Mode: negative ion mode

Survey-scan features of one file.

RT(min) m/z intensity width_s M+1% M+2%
6.02 262.866 1.1e1 4 - -
6.02 152.901 1.1e1 4 - -
6.02 998.273 7.1e0 5 - -
6.02 662.963 6.1e0 4 - -
6.03 496.104 2.9e1 7 - -
6.03 529.030 2.4e1 4 - -
6.03 677.145 1.5e1 4 - -
6.03 575.296 5.1e0 5 - -
6.04 875.302 3.0e0 3 - -
6.05 341.106 3.5e1 5 - -
6.05 571.040 1.5e1 6 - -
6.05 429.114 6.1e0 6 - -
6.05 112.989 4.1e0 4 - -
6.05 101.026 4.1e0 3 - -
6.06 206.973 1.3e1 11 - -
6.07 523.357 7.1e0 4 - -
6.08 218.870 7.2e0 5 - -
6.08 691.088 5.5e0 5 - -
6.09 161.048 7.1e0 5 - -
6.09 101.941 5.9e0 8 - -
6.10 146.937 1.6e1 3 - -
6.10 134.891 7.5e0 4 - -
6.11 100.936 1.4e1 3 - -
6.11 127.871 9.1e0 6 - -
6.12 520.326 7.1e0 4 - -
6.12 526.088 4.4e0 3 - -
6.13 429.178 2.2e1 6 - -
6.13 183.020 1.4e1 10 - -
6.13 561.320 1.2e1 8 - -
6.13 178.977 6.9e0 5 - -
6.14 206.980 1.4e1 5 - -
6.14 114.935 1.0e1 4 - -
6.14 730.058 5.1e0 7 - -
6.15 100.934 1.6e1 5 - -
6.16 181.127 1.5e1 3 - -
6.16 134.991 1.2e1 5 - -
6.16 104.927 6.1e0 5 - -
6.16 103.921 1.5e1 6 - -
6.16 677.148 1.3e1 4 - -
6.17 117.934 1.0e1 8 - -
6.17 174.871 7.4e0 4 - -
6.18 162.982 1.3e1 7 - -
6.18 787.287 5.1e0 9 - -
6.19 574.239 4.1e0 4 - -
6.20 145.931 1.5e1 6 - -
6.20 190.928 8.1e0 2 - -
6.20 619.344 8.0e0 6 - -
6.22 521.328 2.3e1 6 - -
6.22 114.952 4.1e0 6 - -
6.22 551.168 6.1e0 3 - -
6.23 118.996 9.1e0 5 - -
6.24 183.015 1.3e1 4 - -
6.24 127.868 1.1e1 9 - -
6.24 223.056 6.1e0 4 - -
6.25 115.922 2.0e1 6 - -
6.25 125.935 3.5e0 4 - -
6.26 523.351 1.1e1 4 - -
6.27 102.950 2.5e1 4 - -
6.27 146.938 1.6e1 5 - -
6.27 835.349 4.1e0 4 - -
6.27 563.346 1.3e1 4 - -
6.28 100.933 1.0e1 5 - -
6.29 520.321 2.0e1 3 - -
6.29 134.900 9.1e0 5 - -
6.30 572.233 1.2e1 4 - -
6.31 675.280 1.4e1 3 - -
6.32 115.926 1.9e1 4 - -
6.32 174.886 1.1e1 3 - -
6.32 557.279 3.0e0 4 - -
6.33 146.942 1.9e1 9 - -
6.33 667.397 7.1e0 4 - -
6.34 675.271 1.4e1 4 - -
6.35 125.876 1.9e1 7 - -
6.35 492.110 1.4e1 5 - -
6.35 659.272 8.1e0 6 - -
6.36 519.319 3.6e1 4 - -
6.36 617.257 7.1e0 4 - -
6.37 173.874 1.3e1 4 - -
6.37 122.893 5.1e0 3 - -
6.38 206.970 1.4e1 5 - -
6.38 469.181 5.1e0 6 - -
6.38 141.872 4.1e0 6 - -
6.39 162.990 9.1e0 6 - -
6.41 677.156 1.2e1 4 - -
6.42 179.105 8.4e0 5 - -
6.43 160.848 1.4e1 4 - -
6.44 691.246 6.1e0 4 - -
6.44 144.927 6.1e0 5 - -
6.45 100.936 1.5e1 6 - -
6.45 178.979 1.2e1 4 - -
6.45 178.863 4.1e0 5 - -
6.46 125.873 1.4e1 8 - -
6.46 112.984 1.0e1 4 - -
6.46 561.323 9.1e0 4 - -
6.46 134.990 8.1e0 3 - -
6.47 563.343 1.3e1 9 - -
6.47 123.906 6.7e0 3 - -
6.48 183.016 1.4e1 4 - -
6.49 677.142 1.0e1 3 - -
6.50 135.904 7.1e0 5 - -
